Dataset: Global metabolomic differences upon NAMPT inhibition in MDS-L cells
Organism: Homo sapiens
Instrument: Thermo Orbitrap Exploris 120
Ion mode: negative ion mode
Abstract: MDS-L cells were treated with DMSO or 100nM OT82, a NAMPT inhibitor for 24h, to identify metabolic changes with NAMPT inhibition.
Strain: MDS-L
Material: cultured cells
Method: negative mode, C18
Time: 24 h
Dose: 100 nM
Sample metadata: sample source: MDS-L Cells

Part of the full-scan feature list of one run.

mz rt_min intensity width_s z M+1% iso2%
546.620 0.65 5.5e5 1 - - -
590.609 0.65 5.4e5 1 - - -
758.493 0.65 5.3e5 1 - - -
547.619 0.65 5.2e5 1 - - -
517.641 0.65 4.5e5 1 - - -
582.588 0.65 4.4e5 1 - - -
414.736 0.65 4.3e5 1 - - -
380.740 0.65 4.2e5 1 - - -
92.928 0.66 1.2e8 2 - - -
94.925 0.66 8.0e7 2 - - -
268.801 0.66 4.1e7 2 - - -
270.798 0.66 2.7e7 2 - - -
266.804 0.66 2.6e7 2 - - -
96.922 0.66 1.3e7 2 - - -
210.842 0.66 1.1e7 2 - - -
208.845 0.66 8.1e6 2 - - -
212.839 0.66 5.3e6 2 - - -
794.423 0.66 3.5e6 1 - - -
154.881 0.66 3.4e6 2 - - -
330.754 0.66 3.4e6 2 - - -
284.775 0.66 3.3e6 1 - - -
792.425 0.66 2.9e6 1 - - -
292.827 0.66 2.3e6 2 - - -
282.778 0.66 2.3e6 1 - - -
286.772 0.66 2.2e6 1 - - -
294.825 0.66 2.2e6 2 - - -
236.866 0.66 2.1e6 2 - - -
810.397 0.66 1.6e6 1 - - -
578.562 0.66 1.5e6 1 - - -
576.565 0.66 1.5e6 1 - - -
274.792 0.66 1.5e6 2 - - -
108.902 0.66 1.2e6 2 - - -
214.836 0.66 1.2e6 2 - - -
790.428 0.66 1.2e6 1 - - -
344.731 0.66 1.1e6 1 - - -
460.648 0.66 1.1e6 1 - - -
516.609 0.66 1.1e6 1 - - -
458.651 0.66 9.8e5 1 - - -
390.709 0.66 7.1e5 1 - - -
80.917 0.66 7.0e5 91 - - -
400.692 0.66 6.7e5 1 - - -
110.899 0.66 6.0e5 2 - - -
288.769 0.66 5.7e5 1 - - -
292.845 0.66 1.0e7 1 - - -
290.848 0.66 8.7e6 1 - - -
294.842 0.66 5.4e6 1 - - -
278.830 0.66 4.5e6 1 - - -
276.833 0.66 3.6e6 1 - - -
350.804 0.66 3.2e6 1 - - -
352.801 0.66 2.3e6 1 - - -
348.807 0.66 2.1e6 1 - - -
280.827 0.66 2.0e6 1 - - -
466.721 0.66 1.8e6 1 - - -
220.871 0.66 1.8e6 1 - - -
468.718 0.66 1.7e6 1 - - -
584.635 0.66 1.7e6 1 - - -
218.874 0.66 1.3e6 1 - - -
408.763 0.66 1.2e6 1 - - -
528.675 0.66 8.3e5 2 - - -
452.706 0.66 7.7e5 1 - - -
146.983 0.66 6.8e5 2 - - -
308.819 0.66 6.3e5 1 - - -
102.957 0.67 1.0e7 3 - - -
314.893 0.67 8.4e6 1 - - -
215.033 0.67 7.9e6 2 1 6 30
316.890 0.67 7.9e6 1 - - -
232.890 0.67 3.6e6 1 - - -
302.874 0.67 3.4e6 1 - - -
300.877 0.67 3.3e6 1 - - -
234.887 0.67 3.3e6 1 - - -
318.887 0.67 2.7e6 1 - - -
89.024 0.67 2.4e6 2 - - -
179.056 0.67 2.3e6 2 - - -
382.880 0.67 2.3e6 1 - - -
316.872 0.67 1.8e6 2 - - -
242.918 0.67 1.7e6 2 - - -
384.877 0.67 1.5e6 1 - - -
456.852 0.67 1.5e6 1 - - -
244.915 0.67 1.4e6 2 - - -
514.810 0.67 1.3e6 1 - - -
236.884 0.67 1.2e6 1 - - -
654.772 0.67 1.2e6 1 - - -
304.871 0.67 1.2e6 1 - - -
174.931 0.67 1.1e6 1 - - -
458.848 0.67 1.1e6 1 - - -
454.854 0.67 1.0e6 1 - - -
536.858 0.67 9.9e5 1 - - -
318.869 0.67 9.8e5 2 - - -
176.928 0.67 8.8e5 2 - - -
574.766 0.67 8.7e5 1 - - -
171.028 0.67 8.7e5 1 - - -
302.856 0.67 8.7e5 1 - - -
376.828 0.67 8.7e5 1 - - -
374.831 0.67 8.3e5 1 - - -
512.813 0.67 8.2e5 1 - - -
522.842 0.67 7.4e5 1 - - -
516.807 0.67 7.4e5 1 - - -
500.795 0.67 6.2e5 1 - - -
181.072 0.67 5.6e5 2 - - -
442.836 0.67 5.2e5 1 - - -
304.853 0.67 5.1e5 1 - - -
332.864 0.67 4.9e5 2 - - -
458.831 0.67 4.8e5 2 - - -
456.834 0.67 4.8e5 2 - - -
246.895 0.67 4.2e5 3 - - -
116.973 0.67 3.8e7 6 - - -
118.970 0.67 1.2e7 6 - - -
338.937 0.67 8.5e6 3 - - -
340.934 0.67 5.3e6 3 1 6 -
256.934 0.67 4.7e6 2 1 5 70
398.893 0.67 4.3e6 2 - - -
396.896 0.67 4.1e6 2 - - -
324.922 0.67 3.6e6 2 - - -
104.954 0.67 3.6e6 2 - - -
326.919 0.67 2.5e6 2 - - -
406.925 0.67 2.3e6 3 - - -
478.899 0.67 1.7e6 2 - - -
480.896 0.67 1.5e6 2 - - -
562.899 0.67 1.3e6 2 - - -
538.855 0.67 1.2e6 2 - - -
400.890 0.67 1.1e6 1 - - -
620.858 0.67 9.8e5 1 - - -
184.960 0.67 7.8e5 3 - - -
236.931 0.67 6.3e5 4 - - -
548.883 0.67 6.2e5 2 - - -
306.077 0.67 6.1e5 1 - - -
482.893 0.67 6.1e5 1 - - -
700.863 0.67 5.2e5 4 - - -
688.845 0.67 5.0e5 2 - - -
466.862 0.67 4.5e5 2 - - -
488.928 0.68 1.2e6 4 - - -
702.861 0.68 6.5e5 2 - - -
546.886 0.68 5.8e5 2 - - -
630.886 0.68 4.6e5 2 - - -
420.940 0.68 5.2e6 5 1 9 62
560.902 0.68 1.2e6 2 - - -
398.875 0.68 1.1e6 4 - - -
218.103 0.68 1.0e6 1 - - -
480.878 0.68 7.7e5 4 - - -
342.913 0.68 7.7e5 5 - - -
408.904 0.68 7.7e5 4 - - -
642.905 0.68 7.1e5 4 - - -
644.902 0.68 6.7e5 4 - - -
562.882 0.68 6.3e5 4 - - -
194.989 0.68 4.2e5 1 - - -
212.090 0.69 2.9e6 1 - - -
209.004 0.69 2.7e6 11 - - -
502.943 0.69 2.6e6 5 1 11 66
422.920 0.69 2.2e6 5 - - -
112.986 0.69 2.0e6 2 - - -
130.087 0.69 2.0e6 1 - - -
584.947 0.69 1.7e6 6 1 14 -
198.075 0.69 1.6e6 1 - - -
440.998 0.69 1.2e6 4 - - -
244.898 0.69 1.1e6 3 - - -
490.925 0.69 9.9e5 2 - - -
666.950 0.69 9.8e5 6 - - -
246.960 0.69 9.5e5 4 - - -
424.917 0.69 7.2e5 4 - - -
400.872 0.69 6.7e5 3 - - -
572.928 0.69 5.8e5 3 - - -
436.914 0.69 5.5e5 4 - - -
424.934 0.69 5.4e5 3 - - -
482.875 0.69 5.0e5 4 - - -
652.934 0.69 4.9e5 3 - - -
498.956 0.69 4.8e5 2 - - -
518.917 0.69 4.7e5 3 - - -
724.908 0.69 4.5e5 4 - - -
506.920 0.69 4.0e5 5 - - -
362.982 0.69 1.2e7 6 1 10 35
373.010 0.69 9.3e6 11 1 11 3
348.966 0.69 4.6e6 5 - - -
430.969 0.69 3.4e6 6 1 8 32
266.963 0.69 3.2e6 5 1 6 36
258.913 0.69 2.6e6 5 - - -
268.942 0.69 2.1e6 4 - - -
358.995 0.69 1.6e6 4 - - -
164.957 0.69 1.5e6 4 - - -
350.963 0.69 1.5e6 4 - - -
276.992 0.69 1.3e6 4 - - -
350.945 0.69 1.3e6 6 - - -
594.975 0.69 1.2e6 6 1 15 -
239.077 0.69 1.2e6 3 - - -
334.950 0.69 8.6e5 3 - - -
432.948 0.69 8.4e5 6 - - -
523.001 0.69 8.4e5 2 - - -
676.978 0.69 8.3e5 3 - - -
117.976 0.69 7.5e5 6 - - -
490.907 0.69 7.3e5 2 - - -
668.947 0.69 6.5e5 5 - - -
416.954 0.69 6.5e5 3 - - -
100.934 0.69 4.3e5 2 - - -
127.001 0.70 1.7e7 13 1 4 1
96.970 0.70 1.5e7 6 - - -
280.979 0.70 9.6e6 6 1 7 32
291.007 0.70 8.4e6 12 1 9 -
444.985 0.70 8.0e6 6 1 12 32
282.958 0.70 6.3e6 6 1 6 -
178.973 0.70 6.1e6 6 - - -
526.988 0.70 4.5e6 6 1 13 29
